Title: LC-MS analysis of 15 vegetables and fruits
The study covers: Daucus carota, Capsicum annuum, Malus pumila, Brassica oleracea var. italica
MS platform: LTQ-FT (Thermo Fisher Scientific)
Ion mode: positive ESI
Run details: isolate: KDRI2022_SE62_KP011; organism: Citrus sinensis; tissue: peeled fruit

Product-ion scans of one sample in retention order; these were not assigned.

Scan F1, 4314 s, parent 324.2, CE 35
Abundant (>30%): 268.2 | Low abundance (<10%): 178.8, 212.1, 295.2, 296.2, 306.2

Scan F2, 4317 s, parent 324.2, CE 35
Abundant (>30%): 268.2 | Low abundance (<10%): 179.0, 212.1, 295.0, 306.2

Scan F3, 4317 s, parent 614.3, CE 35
Abundant (>30%): 517.9, 578.1, 595.5, 596.3, 597.4 | Less abundant (10-30%): 338.2, 391.5, 394.1, 440.4, 499.2, 526.2, 540.1, 552.5, 557.5, 569.7, 573.2, 575.9, 582.1

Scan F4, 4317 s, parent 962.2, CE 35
Abundant (>30%): 406.2, 425.1, 565.3, 568.6, 607.4, 624.4, 635.5, 765.5, 790.9, 887.2, 930.6, 938.1, 944.3 | Less abundant (10-30%): 477.3, 643.4, 832.2, 926.3, 943.2

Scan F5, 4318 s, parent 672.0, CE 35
Abundant (>30%): 279.4, 307.1, 347.4, 351.0, 369.2, 407.1, 425.3, 473.3, 482.3, 483.3, 523.2, 526.4, 574.8, 583.2, 611.4, 625.4, 638.3, 655.0

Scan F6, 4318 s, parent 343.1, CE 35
Abundant (>30%): 313.1, 315.1, 325.3, 328.1 | Less abundant (10-30%): 324.2, 327.2, 341.2 | Low abundance (<10%): 181.0, 287.2, 297.1, 298.3, 299.1, 300.1, 307.3, 314.1, 316.1, 326.1, 329.1

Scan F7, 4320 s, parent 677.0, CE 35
Abundant (>30%): 275.1, 488.2, 563.3, 588.5, 590.5, 612.6, 631.1, 659.0, 659.7, 666.3 | Less abundant (10-30%): 361.1, 373.3, 430.3, 444.5, 489.2, 527.3, 632.4, 653.7

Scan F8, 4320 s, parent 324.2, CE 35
Abundant (>30%): 268.1 | Low abundance (<10%): 212.0, 295.1, 306.2

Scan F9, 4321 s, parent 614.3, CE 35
Abundant (>30%): 595.9 | Less abundant (10-30%): 283.1, 305.3, 350.7, 381.4, 393.4, 397.2, 406.3, 433.5, 455.6, 466.7, 522.5, 554.6, 570.2, 577.9, 596.6, 600.5, 602.5

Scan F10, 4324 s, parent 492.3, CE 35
Abundant (>30%): 184.0, 474.4 | Low abundance (<10%): 447.3

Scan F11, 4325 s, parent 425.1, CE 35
Abundant (>30%): 365.3, 406.3, 407.3 | Less abundant (10-30%): 185.1, 223.0, 237.2, 253.0, 281.2, 295.2, 319.3, 327.3, 335.3, 337.2, 367.3, 379.2, 383.6, 388.7, 389.4

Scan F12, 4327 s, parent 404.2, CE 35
Abundant (>30%): 387.0 | Low abundance (<10%): 266.9, 341.2, 355.1, 369.2

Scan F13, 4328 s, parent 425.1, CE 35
Abundant (>30%): 351.1, 365.3, 406.3, 407.3 | Less abundant (10-30%): 188.0, 193.1, 195.2, 219.1, 251.3, 253.0, 255.2, 267.1, 293.4, 309.1, 323.2, 353.3, 367.1, 379.4

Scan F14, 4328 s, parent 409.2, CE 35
Abundant (>30%): 289.2, 390.3, 391.4 | Less abundant (10-30%): 351.1 | Low abundance (<10%): 237.2, 251.2, 276.9, 300.3, 304.2, 311.3, 335.2, 349.3, 360.5, 362.2, 363.4, 372.5, 373.3, 379.3

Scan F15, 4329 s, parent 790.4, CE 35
Abundant (>30%): 458.1, 652.5, 689.8, 771.3, 772.5 | Less abundant (10-30%): 239.2, 312.0, 485.3, 487.3, 543.2, 619.1, 677.2, 737.4, 747.0, 753.4, 754.4, 755.5, 759.6

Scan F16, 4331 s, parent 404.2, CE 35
Abundant (>30%): 387.1 | Low abundance (<10%): 267.2, 369.2

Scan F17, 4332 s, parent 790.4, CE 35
Abundant (>30%): 386.3, 387.0, 473.0, 490.8, 553.2, 589.5, 617.8, 661.4, 697.6, 720.8, 731.2, 744.2, 760.7, 771.3, 772.5, 773.3 | Less abundant (10-30%): 600.2, 767.8

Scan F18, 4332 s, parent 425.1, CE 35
Abundant (>30%): 257.2, 293.3, 305.2, 335.2, 350.4, 365.6, 379.1, 381.1, 407.3 | Less abundant (10-30%): 207.3, 251.2, 306.3, 332.2, 337.2, 337.9, 351.3, 367.4, 415.9

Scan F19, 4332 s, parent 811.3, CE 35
Abundant (>30%): 302.4, 383.2, 424.7, 435.4, 505.4, 578.6, 679.3, 709.8, 722.3, 725.2, 781.5, 783.6, 792.3, 793.4 | Less abundant (10-30%): 454.7, 481.1, 715.2, 754.0

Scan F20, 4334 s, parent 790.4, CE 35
Abundant (>30%): 387.2, 403.2, 403.8, 753.9, 754.9, 758.9, 760.0, 771.6 | Less abundant (10-30%): 367.8, 434.4, 621.6, 640.6, 689.2, 707.5, 731.4, 744.6, 767.0, 781.3

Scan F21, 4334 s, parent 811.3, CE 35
Abundant (>30%): 425.1, 430.2, 505.4, 519.4, 619.4, 667.2, 691.3, 738.4, 754.1, 762.0, 766.2, 768.5, 775.1, 793.3 | Less abundant (10-30%): 534.9, 585.4, 748.0, 779.0

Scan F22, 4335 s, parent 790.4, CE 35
Abundant (>30%): 278.1, 491.4, 514.0, 661.3, 671.5, 676.5, 731.8 | Less abundant (10-30%): 405.2, 424.2, 459.4, 463.5, 561.3, 585.2, 627.6, 729.2, 736.8, 754.9, 774.7

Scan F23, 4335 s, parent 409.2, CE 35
Abundant (>30%): 289.2 | Less abundant (10-30%): 349.3, 379.4, 390.5, 391.4 | Low abundance (<10%): 140.9, 143.0, 145.2, 169.0, 215.1, 241.3, 245.1, 290.2, 319.3, 351.3, 365.3, 367.1, 368.3

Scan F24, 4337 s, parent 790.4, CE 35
Abundant (>30%): 348.4, 396.5, 409.2, 553.4, 710.6, 727.0 | Less abundant (10-30%): 227.3, 427.4, 434.4, 522.4, 573.2, 618.6, 649.3, 654.1, 671.2, 673.0, 739.6, 755.0

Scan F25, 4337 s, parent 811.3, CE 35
Abundant (>30%): 351.1, 354.5, 402.8, 408.4, 419.3, 425.3, 507.3, 521.6, 527.1, 535.6, 550.5, 623.3, 651.2, 715.1, 739.0, 749.3, 792.3, 793.3

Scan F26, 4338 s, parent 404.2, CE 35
Abundant (>30%): 388.1 | Less abundant (10-30%): 387.5 | Low abundance (<10%): 137.0, 259.2, 281.3, 293.3, 315.4, 342.4, 347.3, 358.9, 370.0

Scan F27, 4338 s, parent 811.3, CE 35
Abundant (>30%): 289.2, 313.0, 507.3, 717.8, 726.3, 728.9, 758.1, 794.5 | Less abundant (10-30%): 362.4, 407.2, 426.4, 491.6, 607.4, 681.6, 692.2, 714.0, 737.1, 811.7

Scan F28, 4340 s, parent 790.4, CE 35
Abundant (>30%): 565.2, 754.9 | Less abundant (10-30%): 300.6, 357.5, 369.5, 396.0, 429.6, 444.5, 455.5, 498.1, 523.3, 591.4, 629.2, 712.4, 713.4, 747.9, 757.8, 773.6

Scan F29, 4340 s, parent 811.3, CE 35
Abundant (>30%): 425.2, 555.2, 670.7, 793.6 | Less abundant (10-30%): 341.3, 351.3, 511.2, 583.2, 617.5, 624.3, 631.4, 681.0, 707.6, 722.2, 738.5, 753.0, 783.7, 811.7

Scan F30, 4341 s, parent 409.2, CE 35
Abundant (>30%): 289.2, 390.4 | Less abundant (10-30%): 391.4 | Low abundance (<10%): 181.2, 245.3, 259.0, 290.0, 296.7, 309.3, 332.4, 348.7, 349.4, 351.0, 352.2, 372.3, 373.5, 379.2, 380.4

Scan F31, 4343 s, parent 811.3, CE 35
Abundant (>30%): 587.3, 754.1, 780.8, 794.2 | Less abundant (10-30%): 425.6, 443.1, 477.6, 515.4, 527.2, 613.2, 618.1, 619.8, 706.4, 715.0, 750.3, 755.6, 782.8, 793.1

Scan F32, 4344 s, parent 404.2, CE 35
Abundant (>30%): 388.2 | Less abundant (10-30%): 387.6 | Low abundance (<10%): 208.9, 282.1, 345.2, 359.0, 386.5, 404.5

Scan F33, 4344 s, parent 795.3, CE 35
Abundant (>30%): 409.2 | Low abundance (<10%): 368.0, 386.7, 410.4, 452.7, 523.2, 584.7, 649.5, 675.0, 713.9, 754.3, 768.3, 777.5

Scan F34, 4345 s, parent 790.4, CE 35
Abundant (>30%): 324.8, 406.4, 544.3, 594.4, 618.2, 628.6, 708.0, 777.4 | Less abundant (10-30%): 316.1, 338.4, 453.3, 565.6, 591.1, 655.8, 695.3, 731.6, 754.3, 773.2

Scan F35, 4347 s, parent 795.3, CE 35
Abundant (>30%): 409.3 | Low abundance (<10%): 380.3, 405.4, 418.2, 443.6, 449.4, 457.5, 463.1, 465.3, 481.4, 596.4, 623.4, 663.8, 675.4, 687.2, 697.4, 776.5, 777.5

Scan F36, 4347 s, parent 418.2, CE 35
Abundant (>30%): 387.1 | Low abundance (<10%): 126.8, 263.0, 267.1, 281.1, 369.3

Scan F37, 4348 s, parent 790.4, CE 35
Abundant (>30%): 280.2, 283.3, 386.0, 413.4, 415.3, 429.4, 473.2, 501.1, 551.1, 569.5, 626.3, 668.7, 716.6, 718.5, 734.1, 767.1, 774.3 | Less abundant (10-30%): 592.2

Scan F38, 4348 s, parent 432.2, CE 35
Abundant (>30%): 387.1 | Less abundant (10-30%): 281.0 | Low abundance (<10%): 126.9, 263.2, 265.1, 267.1, 369.2, 414.4, 415.2

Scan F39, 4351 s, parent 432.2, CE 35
Abundant (>30%): 387.1 | Low abundance (<10%): 263.0, 265.1, 266.9, 281.1, 369.2, 414.4, 415.2

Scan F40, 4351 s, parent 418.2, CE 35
Abundant (>30%): 387.1 | Low abundance (<10%): 263.1, 265.1, 267.1, 281.1, 369.2, 400.3

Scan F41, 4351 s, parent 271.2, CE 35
Abundant (>30%): 253.1 | Less abundant (10-30%): 235.0 | Low abundance (<10%): 127.0, 128.9, 142.9, 157.0, 169.0, 170.9, 183.1, 188.9, 193.0, 207.1, 211.1, 224.9, 229.1, 229.9, 243.1, 271.1

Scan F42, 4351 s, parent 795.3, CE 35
Abundant (>30%): 409.3 | Low abundance (<10%): 271.2, 342.1, 345.2, 437.4, 481.1, 601.4, 610.1, 667.7, 682.0, 704.8, 752.2, 754.2, 759.6, 767.4, 777.0, 777.6, 786.5

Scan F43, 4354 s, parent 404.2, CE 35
Abundant (>30%): 387.0 | Low abundance (<10%): 369.2

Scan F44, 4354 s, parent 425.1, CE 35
Abundant (>30%): 304.4, 365.2, 406.3, 407.4 | Less abundant (10-30%): 181.1, 199.0, 236.9, 295.1, 297.2, 305.4, 307.1, 325.1, 337.2, 364.5, 367.2, 379.2, 381.4, 415.8

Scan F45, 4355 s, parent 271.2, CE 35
Abundant (>30%): 253.2 | Low abundance (<10%): 111.0, 128.9, 147.0, 157.0, 158.0, 169.1, 183.2, 189.1, 192.9, 197.0, 207.2, 211.1, 213.0, 215.2, 223.0, 229.1, 235.0

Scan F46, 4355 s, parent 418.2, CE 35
Abundant (>30%): 387.1 | Low abundance (<10%): 127.0, 263.1, 265.1, 267.0, 281.0, 355.3, 369.2, 400.3

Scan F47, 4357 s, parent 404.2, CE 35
Abundant (>30%): 387.1 | Low abundance (<10%): 267.1, 355.3, 369.2

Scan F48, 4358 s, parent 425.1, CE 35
Abundant (>30%): 365.2, 406.3, 407.4 | Less abundant (10-30%): 183.1, 195.2, 278.1, 295.1, 304.4, 325.2, 334.7, 337.4, 351.3, 367.1, 382.4, 383.9, 397.3, 415.9 | Low abundance (<10%): 193.1

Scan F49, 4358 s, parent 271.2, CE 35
Abundant (>30%): 253.1 | Less abundant (10-30%): 235.1 | Low abundance (<10%): 94.9, 97.0, 127.0, 143.0, 156.9, 169.1, 171.0, 193.1, 197.0, 207.1, 211.1, 225.2, 227.0, 229.2, 243.0, 271.1

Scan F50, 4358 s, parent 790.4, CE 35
Abundant (>30%): 308.6, 372.2, 496.3, 530.5, 552.5, 606.4, 618.3, 644.1, 646.0, 655.9, 657.8, 722.0, 737.0, 743.6, 746.6, 753.2, 759.0, 773.5

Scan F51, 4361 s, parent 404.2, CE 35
Abundant (>30%): 386.6, 387.2 | Low abundance (<10%): 155.8, 267.1, 281.1, 306.3, 326.4, 327.4, 333.0, 337.1, 341.1, 350.9, 355.2, 359.3, 360.7, 368.8, 369.5, 395.0

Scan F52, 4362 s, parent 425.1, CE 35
Abundant (>30%): 354.6, 365.2, 406.4, 407.3 | Less abundant (10-30%): 287.6, 295.1, 298.3, 307.0, 309.3, 319.2, 331.2, 367.3, 378.5, 379.4, 388.4, 393.3, 411.2, 416.3

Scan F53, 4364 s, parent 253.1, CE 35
Abundant (>30%): 150.9, 151.9 | Less abundant (10-30%): 130.1, 152.9, 206.0, 226.0, 236.1, 239.1, 253.2 | Low abundance (<10%): 128.9, 154.1, 162.0, 168.0, 170.0, 176.1, 198.1, 210.0, 211.9

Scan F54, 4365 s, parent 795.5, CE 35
Abundant (>30%): 569.3, 682.5, 767.5, 777.5 | Less abundant (10-30%): 342.2, 473.4 | Low abundance (<10%): 399.3, 443.2, 456.3, 472.4, 541.3, 585.3, 654.6, 664.5, 666.5, 680.3, 698.5, 750.3

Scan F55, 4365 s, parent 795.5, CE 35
Abundant (>30%): 569.3, 682.4, 683.4, 767.6, 768.5, 777.5 | Less abundant (10-30%): 342.2, 570.3, 698.5, 778.6 | Low abundance (<10%): 343.2, 399.3, 456.2, 473.3, 541.4, 654.5, 664.4, 751.6

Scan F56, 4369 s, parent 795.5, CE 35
Abundant (>30%): 569.4, 682.4, 767.6, 777.5 | Less abundant (10-30%): 342.3, 541.4, 698.4 | Low abundance (<10%): 399.3, 454.3, 456.4, 473.3, 551.5, 585.5, 654.6, 664.4, 666.4, 750.6, 751.6

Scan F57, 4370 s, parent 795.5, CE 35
Abundant (>30%): 569.4, 682.4, 683.4, 767.5, 768.5, 777.4 | Less abundant (10-30%): 342.2, 473.3, 541.3, 570.4, 778.6 | Low abundance (<10%): 399.4, 456.3, 654.4, 655.4, 666.5, 698.4, 751.4

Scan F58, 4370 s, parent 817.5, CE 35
Abundant (>30%): 789.5, 790.6 | Less abundant (10-30%): 676.5 | Low abundance (<10%): 563.4, 591.4, 675.8, 677.5, 703.6, 704.5, 705.5, 732.5, 733.7, 771.6, 773.0, 773.7, 774.7, 799.5, 800.6

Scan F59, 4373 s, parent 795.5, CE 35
Abundant (>30%): 569.5, 682.4, 767.5, 777.5 | Less abundant (10-30%): 342.3 | Low abundance (<10%): 399.3, 443.3, 454.3, 456.4, 473.4, 541.3, 568.8, 585.3, 654.6, 664.5, 666.5, 698.5, 751.5

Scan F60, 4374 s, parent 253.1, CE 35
Abundant (>30%): 151.0, 151.9, 239.1 | Less abundant (10-30%): 128.9, 130.0, 153.0, 198.0, 253.3 | Low abundance (<10%): 103.9, 168.0, 185.2, 186.1, 197.3, 206.2, 211.9, 224.9, 226.0, 236.1
